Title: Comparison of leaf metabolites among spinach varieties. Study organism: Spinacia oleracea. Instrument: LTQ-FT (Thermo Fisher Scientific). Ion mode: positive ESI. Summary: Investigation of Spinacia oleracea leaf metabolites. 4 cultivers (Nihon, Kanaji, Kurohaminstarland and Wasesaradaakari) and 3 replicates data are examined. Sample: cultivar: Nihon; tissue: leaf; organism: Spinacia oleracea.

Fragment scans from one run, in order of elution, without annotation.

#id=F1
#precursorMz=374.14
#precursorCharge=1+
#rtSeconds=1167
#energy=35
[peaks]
(109.53;71);
(133.33;57);
(136.33;59);
(164.26;53);
(177.08;201);
(195.12;999);
(212.20;54);
(225.20;42);
(268.01;63);
(314.06;82);
(315.41;46);
(326.10;58);
(330.30;51);
(331.80;41);
(339.08;50);
(346.01;48);
(347.11;57);
(348.33;111);
(355.56;146);
(356.50;400);
(360.01;90);
(365.22;104)
END

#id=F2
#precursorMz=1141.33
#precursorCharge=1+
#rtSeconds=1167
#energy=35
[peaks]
(1081.97;97);
(1082.60;999);
(1083.61;540);
(1122.61;561);
(1123.68;298)
END

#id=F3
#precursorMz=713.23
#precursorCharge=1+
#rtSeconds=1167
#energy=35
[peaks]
(248.25;83);
(314.32;181);
(331.75;42);
(344.32;89);
(357.36;123);
(371.55;198);
(389.23;159);
(399.24;132);
(437.16;296);
(454.26;97);
(470.75;241);
(481.39;157);
(505.29;89);
(539.12;65);
(549.35;310);
(551.02;109);
(552.81;340);
(558.32;52);
(573.12;96);
(614.02;230);
(648.43;182);
(651.16;294);
(677.14;76);
(684.81;80);
(695.39;999)
END

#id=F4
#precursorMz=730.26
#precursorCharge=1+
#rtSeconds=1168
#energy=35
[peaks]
(344.28;411);
(384.04;177);
(403.28;572);
(406.16;107);
(414.93;322);
(419.51;268);
(430.43;283);
(433.24;280);
(451.16;152);
(495.95;121);
(518.26;610);
(533.82;179);
(536.52;440);
(538.38;145);
(550.27;189);
(552.31;146);
(554.24;558);
(590.63;739);
(595.70;300);
(597.67;387);
(615.31;306);
(617.01;246);
(668.23;999);
(676.56;267);
(685.63;210);
(687.59;145);
(694.13;305);
(712.29;123)
END

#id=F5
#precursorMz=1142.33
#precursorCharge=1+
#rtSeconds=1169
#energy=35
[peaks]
(1082.47;76);
(1083.57;999);
(1084.56;243);
(1123.66;428);
(1124.71;83)
END

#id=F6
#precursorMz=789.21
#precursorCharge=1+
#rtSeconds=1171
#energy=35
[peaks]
(287.02;42);
(316.98;65);
(318.17;183);
(333.09;999);
(447.18;89);
(461.21;45);
(465.15;111);
(481.22;41);
(495.11;94);
(507.24;55);
(542.48;76);
(567.77;49);
(575.42;78);
(610.03;47);
(627.03;180);
(656.74;204);
(664.64;46);
(703.63;53);
(731.39;47);
(738.36;71);
(742.34;45);
(745.68;111);
(757.31;44);
(758.64;141);
(761.76;87);
(770.79;183);
(771.45;99)
END

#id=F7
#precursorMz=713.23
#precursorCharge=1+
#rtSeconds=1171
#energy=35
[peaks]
(267.71;497);
(277.15;146);
(335.31;122);
(339.11;123);
(359.24;282);
(388.95;458);
(411.25;171);
(467.51;140);
(478.03;300);
(497.72;274);
(519.95;479);
(526.61;817);
(535.38;598);
(542.22;572);
(551.10;616);
(562.62;265);
(587.44;323);
(624.33;155);
(635.33;358);
(659.17;156);
(660.27;167);
(664.34;135);
(671.82;605);
(683.22;300);
(691.34;615);
(693.79;374);
(695.24;951);
(701.01;999)
END

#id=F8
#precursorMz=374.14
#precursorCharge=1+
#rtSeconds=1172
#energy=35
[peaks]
(145.16;46);
(164.34;180);
(177.22;231);
(195.11;999);
(211.74;103);
(243.34;46);
(267.17;44);
(268.39;62);
(302.40;52);
(327.36;50);
(330.45;52);
(332.38;55);
(338.41;65);
(339.14;75);
(343.78;52);
(351.20;45);
(356.20;105)
END

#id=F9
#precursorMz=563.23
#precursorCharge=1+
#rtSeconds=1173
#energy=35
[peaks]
(210.29;85);
(307.19;150);
(343.23;106);
(381.22;63);
(383.23;62);
(400.38;421);
(401.24;287);
(429.19;243);
(432.85;114);
(442.14;67);
(474.84;80);
(475.71;452);
(489.29;99);
(491.29;64);
(497.51;129);
(502.77;72);
(523.10;84);
(524.93;147);
(528.46;89);
(531.28;122);
(531.99;292);
(533.56;996);
(534.52;999);
(544.69;143);
(545.68;90);
(551.16;94);
(553.58;172);
(554.55;161)
END

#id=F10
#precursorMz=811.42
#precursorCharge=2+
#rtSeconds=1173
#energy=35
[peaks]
(666.14;130);
(667.06;41);
(679.86;186);
(680.46;419);
(722.72;163);
(723.58;41);
(728.19;58);
(736.28;237);
(736.98;999);
(788.20;177);
(788.92;52);
(793.15;41);
(793.94;75);
(1065.44;61);
(1066.44;60);
(1164.52;103);
(1165.51;163);
(1166.51;44);
(1221.55;43);
(1222.51;72)
END

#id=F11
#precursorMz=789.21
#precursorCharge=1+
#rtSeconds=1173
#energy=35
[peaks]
(318.06;168);
(333.09;999);
(354.43;45);
(464.41;71);
(465.36;162);
(494.92;50);
(594.42;131);
(626.02;92);
(699.72;86);
(704.33;45);
(723.66;135);
(725.62;143);
(727.02;43);
(741.33;143);
(741.99;169);
(742.87;55);
(743.88;77);
(752.57;206);
(754.60;173);
(757.91;248);
(761.76;46);
(764.04;51);
(768.35;233);
(771.32;309);
(772.55;217);
(777.06;281);
(777.80;91)
END

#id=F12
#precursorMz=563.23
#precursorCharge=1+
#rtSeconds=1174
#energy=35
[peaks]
(263.13;95);
(313.57;49);
(386.62;81);
(400.27;163);
(400.94;129);
(427.34;55);
(429.18;54);
(432.42;77);
(433.84;61);
(442.17;118);
(459.85;62);
(475.05;148);
(477.61;49);
(484.03;162);
(485.01;89);
(490.34;52);
(496.17;100);
(498.54;78);
(504.14;85);
(506.00;96);
(515.52;58);
(532.08;181);
(533.57;999);
(534.60;401);
(535.39;70);
(545.26;149);
(553.51;198);
(554.53;209)
END

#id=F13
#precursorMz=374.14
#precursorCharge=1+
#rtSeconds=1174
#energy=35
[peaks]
(177.14;347);
(178.26;40);
(195.10;999);
(338.79;162);
(355.73;112);
(356.40;146)
END

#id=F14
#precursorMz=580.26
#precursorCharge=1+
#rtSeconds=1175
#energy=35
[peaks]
(185.34;57);
(196.03;58);
(229.29;84);
(291.00;71);
(336.16;55);
(357.14;60);
(366.09;170);
(367.22;710);
(368.32;999);
(397.33;103);
(398.13;84);
(404.38;61);
(415.40;88);
(417.95;105);
(438.07;158);
(448.29;52);
(449.11;63);
(483.42;205);
(484.21;86);
(491.41;57);
(492.29;91);
(519.49;63);
(536.37;158);
(548.27;500);
(555.14;111);
(562.16;300);
(563.99;80);
(571.78;141)
END

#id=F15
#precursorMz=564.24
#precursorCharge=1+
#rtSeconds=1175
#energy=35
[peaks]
(177.14;93);
(385.19;96);
(401.15;149);
(402.42;141);
(403.27;103);
(418.19;94);
(420.62;252);
(433.45;376);
(441.59;107);
(443.07;95);
(463.29;279);
(465.91;89);
(471.91;136);
(475.84;657);
(477.23;268);
(497.13;138);
(499.05;138);
(499.94;175);
(514.99;135);
(520.12;131);
(525.07;375);
(534.30;999);
(534.95;699);
(543.39;305);
(546.15;479);
(547.73;93);
(554.16;160);
(554.77;313)
END

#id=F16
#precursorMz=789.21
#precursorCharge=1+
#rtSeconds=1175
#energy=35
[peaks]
(318.18;63);
(333.10;999);
(617.25;58);
(656.96;80);
(683.15;45);
(687.66;41);
(692.32;81);
(703.25;50);
(703.91;89);
(725.25;64);
(749.07;48);
(754.80;62);
(763.69;130);
(764.34;148);
(767.42;76);
(768.16;43);
(770.55;54);
(773.65;202);
(774.78;76);
(776.64;42);
(777.38;77)
END

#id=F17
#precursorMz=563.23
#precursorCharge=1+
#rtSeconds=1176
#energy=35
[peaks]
(181.17;85);
(207.19;158);
(225.06;73);
(371.65;85);
(377.26;66);
(401.15;196);
(403.05;172);
(430.31;228);
(441.34;83);
(445.22;69);
(466.05;63);
(473.01;106);
(475.30;77);
(476.29;76);
(498.81;86);
(511.90;82);
(517.00;124);
(523.66;110);
(525.47;65);
(531.98;631);
(533.55;999);
(534.40;524);
(535.03;197);
(542.52;76);
(544.21;97);
(545.06;155);
(551.26;75);
(554.32;293)
END

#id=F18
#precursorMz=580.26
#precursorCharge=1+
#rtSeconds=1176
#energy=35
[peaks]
(194.98;71);
(313.25;84);
(313.92;67);
(336.05;284);
(367.16;999);
(368.06;469);
(402.08;91);
(417.44;96);
(441.41;92);
(446.38;107);
(448.23;58);
(451.20;72);
(467.08;75);
(483.15;164);
(491.84;92);
(516.20;62);
(520.12;112);
(524.61;80);
(536.37;87);
(547.33;330);
(548.23;273);
(550.32;120);
(555.29;56);
(558.07;70);
(562.03;382);
(563.06;95);
(564.23;161);
(571.44;119)
END

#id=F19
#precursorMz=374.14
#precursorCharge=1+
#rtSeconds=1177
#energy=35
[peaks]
(177.24;328);
(195.11;999);
(212.14;50);
(338.06;66);
(338.91;100);
(356.39;162)
END

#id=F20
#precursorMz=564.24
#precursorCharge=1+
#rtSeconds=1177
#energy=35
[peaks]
(163.34;65);
(166.41;69);
(225.14;74);
(229.27;87);
(307.57;64);
(309.27;95);
(352.32;166);
(386.62;86);
(392.15;77);
(402.12;105);
(419.61;104);
(440.22;94);
(441.75;182);
(449.29;58);
(467.03;109);
(475.67;185);
(476.67;138);
(482.64;124);
(502.56;174);
(520.99;105);
(529.80;86);
(531.96;59);
(533.08;170);
(534.62;999);
(540.30;95);
(546.00;313);
(547.49;169);
(555.53;143)
END

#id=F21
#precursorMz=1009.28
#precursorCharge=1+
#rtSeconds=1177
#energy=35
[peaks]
(408.43;146);
(449.92;215);
(721.55;328);
(810.81;434);
(831.89;162);
(858.37;450);
(917.67;566);
(928.05;120);
(958.93;167);
(984.63;999);
(991.58;870);
(995.36;748)
END

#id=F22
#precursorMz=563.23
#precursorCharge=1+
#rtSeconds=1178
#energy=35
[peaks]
(207.11;192);
(210.23;79);
(314.24;78);
(315.27;178);
(371.74;75);
(400.68;291);
(401.35;123);
(428.43;71);
(433.46;163);
(440.34;75);
(475.09;127);
(475.97;130);
(476.76;68);
(482.74;83);
(484.69;82);
(496.24;80);
(501.45;66);
(507.31;121);
(508.98;58);
(519.37;93);
(527.26;52);
(529.80;92);
(532.13;154);
(533.63;517);
(534.51;999);
(542.62;131);
(545.08;383);
(554.39;196)
END

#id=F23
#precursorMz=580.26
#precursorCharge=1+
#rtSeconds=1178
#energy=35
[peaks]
(195.19;56);
(303.02;42);
(336.30;104);
(367.26;999);
(368.24;503);
(394.28;60);
(417.27;52);
(418.39;103);
(447.44;85);
(448.66;169);
(466.69;86);
(475.03;55);
(492.92;79);
(495.65;48);
(504.80;40);
(520.48;76);
(522.86;88);
(533.77;71);
(536.29;74);
(547.33;183);
(548.44;172);
(550.89;169);
(562.13;176);
(571.02;46)
END

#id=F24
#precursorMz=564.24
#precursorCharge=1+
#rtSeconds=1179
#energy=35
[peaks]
(208.47;81);
(251.19;85);
(289.14;103);
(345.73;102);
(350.44;86);
(353.02;79);
(358.20;88);
(360.03;109);
(364.22;130);
(421.02;83);
(431.33;144);
(433.52;132);
(434.67;92);
(443.23;85);
(448.99;335);
(459.54;101);
(475.96;255);
(476.99;84);
(483.01;159);
(503.73;136);
(534.45;999);
(536.01;332);
(538.84;77);
(542.82;289);
(546.20;270);
(547.38;151);
(554.39;285);
(555.40;75)
END

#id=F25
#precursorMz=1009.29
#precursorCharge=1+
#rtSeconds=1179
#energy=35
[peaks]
(299.06;592);
(332.30;245);
(339.09;485);
(509.41;190);
(686.23;162);
(833.05;182);
(917.70;424);
(939.36;322);
(950.64;703);
(980.52;193);
(990.25;999);
(992.56;225)
END

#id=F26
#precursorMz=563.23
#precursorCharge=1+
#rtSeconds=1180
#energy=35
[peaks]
(207.23;319);
(307.27;176);
(328.22;85);
(368.17;98);
(376.30;101);
(377.05;111);
(386.81;200);
(400.41;166);
(432.50;163);
(434.28;104);
(440.81;239);
(442.92;82);
(475.17;111);
(476.08;345);
(477.02;139);
(482.24;105);
(485.05;176);
(489.39;160);
(513.61;87);
(526.17;178);
(531.68;107);
(532.34;163);
(533.80;798);
(534.61;999);
(542.61;130);
(544.68;225);
(545.43;367);
(553.70;435)
END

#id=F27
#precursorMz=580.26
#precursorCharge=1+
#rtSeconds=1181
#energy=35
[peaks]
(193.24;99);
(195.32;332);
(196.22;66);
(227.19;80);
(335.23;164);
(336.11;210);
(367.15;999);
(368.28;732);
(398.29;169);
(401.77;78);
(417.95;171);
(418.62;66);
(427.12;124);
(437.06;222);
(451.18;200);
(457.78;78);
(470.55;93);
(491.24;81);
(500.46;183);
(504.58;127);
(507.26;93);
(547.19;224);
(548.27;148);
(549.39;133);
(550.29;72);
(561.22;80);
(562.53;129);
(570.60;218)
END

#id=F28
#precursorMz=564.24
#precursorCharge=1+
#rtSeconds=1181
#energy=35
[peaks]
(269.43;120);
(280.89;126);
(316.26;111);
(349.80;172);
(359.93;181);
(386.10;172);
(433.22;330);
(442.49;201);
(452.32;98);
(456.76;401);
(458.77;82);
(476.24;386);
(483.11;321);
(486.04;144);
(490.18;93);
(494.73;216);
(497.24;197);
(520.83;218);
(527.95;151);
(532.46;180);
(534.50;999);
(537.01;213);
(539.51;100);
(545.44;119);
(546.21;185);
(547.09;209);
(548.19;300);
(555.21;422)
END

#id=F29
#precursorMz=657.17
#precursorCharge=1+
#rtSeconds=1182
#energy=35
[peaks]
(195.13;48);
(207.36;43);
(333.10;797);
(353.28;43);
(413.13;45);
(445.25;68);
(466.35;65);
(481.03;81);
(482.15;51);
(495.01;999);
(559.16;41);
(576.20;95);
(638.59;59);
(639.28;348)
END

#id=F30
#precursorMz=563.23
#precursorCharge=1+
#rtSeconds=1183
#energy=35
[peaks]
(210.23;57);
(307.48;61);
(382.90;94);
(400.24;59);
(428.36;72);
(433.57;59);
(436.52;60);
(440.69;85);
(442.04;82);
(442.88;114);
(474.79;157);
(475.51;362);
(476.42;162);
(484.30;61);
(485.29;111);
(500.99;42);
(508.53;42);
(517.07;58);
(522.66;75);
(531.64;220);
(532.52;313);
(533.61;999);
(534.32;445);
(534.99;183);
(541.57;78);
(544.49;81);
(553.86;217);
(554.50;75)
END

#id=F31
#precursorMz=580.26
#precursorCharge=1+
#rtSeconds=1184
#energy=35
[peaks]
(195.23;168);
(224.27;91);
(225.08;176);
(250.19;66);
(314.31;65);
(339.16;62);
(356.41;64);
(367.09;409);
(368.22;999);
(398.30;158);
(418.16;102);
(435.91;65);
(448.18;165);
(449.32;178);
(454.66;119);
(474.23;151);
(475.10;108);
(490.59;67);
(491.80;143);
(512.85;78);
(535.50;82);
(547.70;92);
(548.37;441);
(551.29;179);
(562.16;183);
(563.03;118);
(564.29;124);
(570.78;68)
END

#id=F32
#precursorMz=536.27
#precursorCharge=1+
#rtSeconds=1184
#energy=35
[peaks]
(181.09;56);
(191.06;88);
(308.19;335);
(339.10;127);
(352.89;49);
(358.78;60);
(374.21;83);
(389.39;46);
(395.19;80);
(417.24;45);
(446.24;65);
(448.28;174);
(462.25;40);
(466.52;47);
(473.39;53);
(475.64;47);
(482.95;185);
(488.32;41);
(490.40;65);
(497.46;47);
(498.19;79);
(500.32;150);
(500.96;75);
(504.59;82);
(510.77;70);
(513.31;50);
(518.06;999);
(520.77;68)
END

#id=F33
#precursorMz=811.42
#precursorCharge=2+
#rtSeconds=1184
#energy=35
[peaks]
(666.17;136);
(679.80;74);
(680.44;452);
(722.69;94);
(728.27;57);
(736.87;999);
(737.85;67);
(788.55;165);
(793.28;43);
(793.92;57);
(995.45;46);
(1066.42;60);
(1164.47;64);
(1165.41;137);
(1166.63;57);
(1221.63;42);
(1222.60;51)
END

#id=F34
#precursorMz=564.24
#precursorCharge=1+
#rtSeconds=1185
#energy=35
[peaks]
(229.39;63);
(369.88;56);
(392.11;129);
(393.67;61);
(402.10;81);
(434.84;139);
(442.03;82);
(452.08;139);
(456.38;162);
(461.18;75);
(465.44;77);
(476.12;234);
(482.11;64);
(483.12;123);
(486.00;86);
(497.70;73);
(513.13;85);
(514.70;60);
(527.60;112);
(532.33;74);
(534.34;999);
(534.96;460);
(537.31;238);
(542.94;113);
(544.01;78);
(546.22;257);
(548.34;131);
(554.72;191)
END

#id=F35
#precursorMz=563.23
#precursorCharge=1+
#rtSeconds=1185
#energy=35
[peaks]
(175.23;45);
(343.35;45);
(371.79;43);
(381.11;45);
(400.48;60);
(429.30;41);
(433.32;98);
(442.09;47);
(466.67;143);
(473.07;81);
(475.23;65);
(475.91;123);
(484.87;49);
(496.80;62);
(518.31;60);
(524.84;75);
(531.54;220);
(532.66;92);
(533.64;999);
(534.43;330);
(542.90;45);
(545.55;41);
(553.61;165)
END

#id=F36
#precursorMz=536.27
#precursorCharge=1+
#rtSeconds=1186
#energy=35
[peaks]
(177.16;116);
(243.37;92);
(280.46;92);
(308.19;287);
(309.38;107);
(339.05;176);
(340.30;77);
(341.26;99);
(358.30;76);
(368.92;86);
(374.39;159);
(387.26;106);
(399.30;82);
(414.68;151);
(454.05;89);
(455.55;260);
(464.84;210);
(466.34;87);
(468.08;194);
(470.74;75);
(482.14;89);
(483.30;178);
(486.31;79);
(507.02;258);
(517.91;999);
(518.64;112);
(520.62;94);
(527.29;123)
END

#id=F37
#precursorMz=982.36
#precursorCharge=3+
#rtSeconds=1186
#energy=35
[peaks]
(653.88;139);
(809.77;164);
(811.80;209);
(820.41;210);
(872.00;134);
(896.95;375);
(897.57;254);
(904.35;148);
(905.31;380);
(923.07;172);
(938.74;182);
(942.09;226);
(946.02;463);
(951.34;366);
(957.30;206);
(961.77;350);
(964.70;999);
(967.35;598);
(1136.20;619);
(1193.37;263);
(1268.89;133);
(1280.56;232);
(1289.40;302);
(1306.37;361);
(1307.35;193);
(1324.90;138);
(1325.69;127);
(1372.90;133)
END

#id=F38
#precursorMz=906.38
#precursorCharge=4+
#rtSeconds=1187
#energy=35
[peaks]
(878.70;132);
(890.83;164);
(893.36;76);
(994.96;85);
(1040.21;70);
(1075.14;76);
(1077.29;121);
(1083.03;341);
(1088.87;465);
(1089.51;95);
(1105.76;75);
(1106.70;76);
(1110.27;104);
(1115.26;77);
(1116.04;407);
(1121.57;365);
(1122.19;999);
(1127.06;213);
(1132.66;144);
(1142.31;74);
(1153.28;89);
(1154.25;113);
(1158.97;96);
(1159.90;152);
(1164.50;136);
(1165.33;169);
(1171.00;370);
(1525.43;105)
END

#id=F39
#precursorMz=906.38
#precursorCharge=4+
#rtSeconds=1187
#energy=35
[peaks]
(865.99;80);
(869.31;90);
(870.30;89);
(878.23;175);
(886.17;71);
(1015.15;104);
(1016.87;106);
(1033.61;78);
(1039.62;74);
(1044.93;74);
(1072.68;111);
(1078.39;108);
(1082.64;385);
(1088.51;943);
(1111.63;110);
(1115.47;382);
(1116.21;93);
(1121.60;999);
(1122.27;112);
(1126.27;166);
(1131.47;128);
(1132.33;102);
(1153.74;188);
(1158.85;146);
(1159.82;142);
(1164.75;142);
(1165.41;100);
(1170.59;626)
END

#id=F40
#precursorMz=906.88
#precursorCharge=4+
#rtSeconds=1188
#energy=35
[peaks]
(869.95;74);
(874.27;46);
(891.00;90);
(1023.52;48);
(1034.32;47);
(1039.53;60);
(1040.48;64);
(1044.99;55);
(1070.41;49);
(1078.83;63);
(1083.06;257);
(1084.95;56);
(1089.05;330);
(1110.15;97);
(1111.54;58);
(1115.83;248);
(1116.50;143);
(1121.99;999);
(1127.54;46);
(1132.71;85);
(1135.86;47);
(1148.16;58);
(1154.07;59);
(1159.27;55);
(1160.05;290);
(1164.99;122);
(1170.37;54);
(1171.21;320)
END

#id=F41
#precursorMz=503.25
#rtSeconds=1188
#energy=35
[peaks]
(182.25;209);
(191.09;200);
(261.28;253);
(341.27;369);
(345.21;407);
(347.21;197);
(351.19;162);
(353.07;173);
(360.20;513);
(379.06;163);
(381.34;141);
(402.17;307);
(403.94;588);
(406.06;252);
(407.15;278);
(413.05;959);
(422.11;706);
(422.75;265);
(425.88;238);
(437.18;174);
(441.29;229);
(459.15;150);
(467.43;321);
(475.68;654);
(479.16;341);
(485.09;999);
(487.23;520);
(488.34;224)
END

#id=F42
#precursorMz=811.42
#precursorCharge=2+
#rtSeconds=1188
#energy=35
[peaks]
(666.16;131);
(666.91;43);
(680.17;570);
(680.93;122);
(722.72;130);
(723.40;43);
(727.76;60);
(736.68;999);
(737.43;223);
(787.81;59);
(788.47;167);
(793.23;59);
(794.04;59);
(801.71;41);
(1065.39;58);
(1066.43;72);
(1164.51;142);
(1165.52;145);
(1166.47;47);
(1221.55;54);
(1222.52;63)
END

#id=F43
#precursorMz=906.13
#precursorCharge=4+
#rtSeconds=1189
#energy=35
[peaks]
(845.64;129);
(874.11;72);
(878.28;59);
(886.20;52);
(890.86;64);
(1006.09;61);
(1017.22;51);
(1045.04;54);
(1067.30;57);
(1073.03;59);
(1082.75;380);
(1083.86;103);
(1088.73;514);
(1092.28;51);
(1109.73;106);
(1114.77;50);
(1115.62;402);
(1116.90;63);
(1121.71;999);
(1126.65;88);
(1132.24;77);
(1147.82;75);
(1153.98;104);
(1158.70;54);
(1159.67;189);
(1164.52;78);
(1170.57;317);
(1171.35;62)
END

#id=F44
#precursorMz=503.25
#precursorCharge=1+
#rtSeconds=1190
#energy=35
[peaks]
(191.22;315);
(260.56;250);
(279.41;170);
(300.52;282);
(320.21;214);
(322.97;217);
(341.35;189);
(347.16;379);
(348.09;301);
(351.18;193);
(360.36;379);
(381.38;189);
(386.78;456);
(406.57;573);
(408.34;161);
(413.28;237);
(414.60;322);
(421.72;999);
(422.38;664);
(443.35;161);
(452.33;205);
(458.30;171);
(464.86;196);
(479.61;301);
(484.65;358);
(485.41;276);
(486.28;421);
(494.07;162)
END

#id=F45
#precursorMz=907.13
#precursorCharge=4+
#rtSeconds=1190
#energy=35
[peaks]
(846.03;45);
(873.99;51);
(878.51;63);
(890.93;72);
(1045.32;43);
(1054.80;47);
(1076.69;47);
(1082.65;122);
(1083.36;240);
(1087.04;42);
(1088.35;68);
(1089.22;340);
(1109.82;49);
(1110.52;57);
(1116.06;365);
(1117.09;68);
(1122.13;999);
(1126.70;126);
(1132.65;90);
(1133.29;44);
(1153.68;102);
(1154.55;90);
(1159.86;189);
(1160.60;58);
(1165.28;154);
(1171.21;198)
END

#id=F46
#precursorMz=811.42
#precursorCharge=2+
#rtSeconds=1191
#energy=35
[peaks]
(666.33;191);
(680.15;483);
(680.95;162);
(722.98;184);
(728.05;64);
(736.75;999);
(737.51;350);
(788.45;211);
(793.60;103);
(1065.63;56);
(1066.58;83);
(1164.57;124);
(1165.57;220);
(1166.63;65);
(1221.83;61);
(1222.55;94)
END

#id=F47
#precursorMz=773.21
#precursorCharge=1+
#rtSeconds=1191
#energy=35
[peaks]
(302.17;59);
(317.16;999);
(359.10;47);
(449.16;108);
(478.88;95);
(611.16;110);
(640.89;150);
(754.14;60)
END

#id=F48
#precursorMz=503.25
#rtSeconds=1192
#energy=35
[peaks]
(190.97;269);
(259.34;191);
(340.90;153);
(341.50;159);
(347.03;437);
(351.35;185);
(352.97;141);
(355.24;336);
(361.31;228);
(371.61;160);
(380.23;319);
(406.28;508);
(409.60;198);
(412.71;141);
(422.19;999);
(437.00;175);
(438.26;197);
(439.19;251);
(445.30;143);
(459.41;146);
(467.29;154);
(479.20;548);
(480.72;227);
(481.75;297);
(484.72;364);
(485.34;322);
(490.54;141);
(494.85;206)
END

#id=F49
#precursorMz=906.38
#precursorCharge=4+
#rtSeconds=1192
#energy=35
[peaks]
(841.00;54);
(869.97;44);
(873.75;58);
(877.96;46);
(888.41;49);
(890.59;64);
(993.83;45);
(1039.15;49);
(1076.24;88);
(1082.42;230);
(1088.15;285);
(1088.75;116);
(1100.05;45);
(1109.33;68);
(1111.28;45);
(1114.78;84);
(1115.58;365);
(1121.38;999);
(1122.76;65);
(1126.41;56);
(1132.01;147);
(1147.52;67);
(1153.31;81);
(1159.18;146);
(1159.82;46);
(1164.54;155);
(1170.43;120);
(1524.83;63)
END

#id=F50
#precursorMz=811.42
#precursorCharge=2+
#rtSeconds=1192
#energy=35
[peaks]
(666.12;130);
(680.11;508);
(680.85;124);
(722.67;137);
(727.93;53);
(736.66;999);
(737.41;199);
(788.18;195);
(788.95;46);
(793.42;48);
(794.03;41);
(1065.50;73);
(1066.50;63);
(1164.52;141);
(1165.49;137);
(1221.44;55);
(1222.58;59)
END

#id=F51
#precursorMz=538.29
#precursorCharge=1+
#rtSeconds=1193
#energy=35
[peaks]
(191.32;87);
(195.33;178);
(237.29;174);
(281.08;194);
(332.41;92);
(340.44;136);
(341.29;187);
(376.23;95);
(396.20;225);
(406.49;741);
(416.82;111);
(438.49;116);
(440.49;149);
(447.62;434);
(456.95;300);
(460.76;176);
(464.55;130);
(469.98;115);
(471.55;920);
(472.30;565);
(478.99;98);
(485.23;216);
(487.90;118);
(510.18;149);
(520.36;999);
(521.21;293);
(523.01;233);
(529.59;183)
END
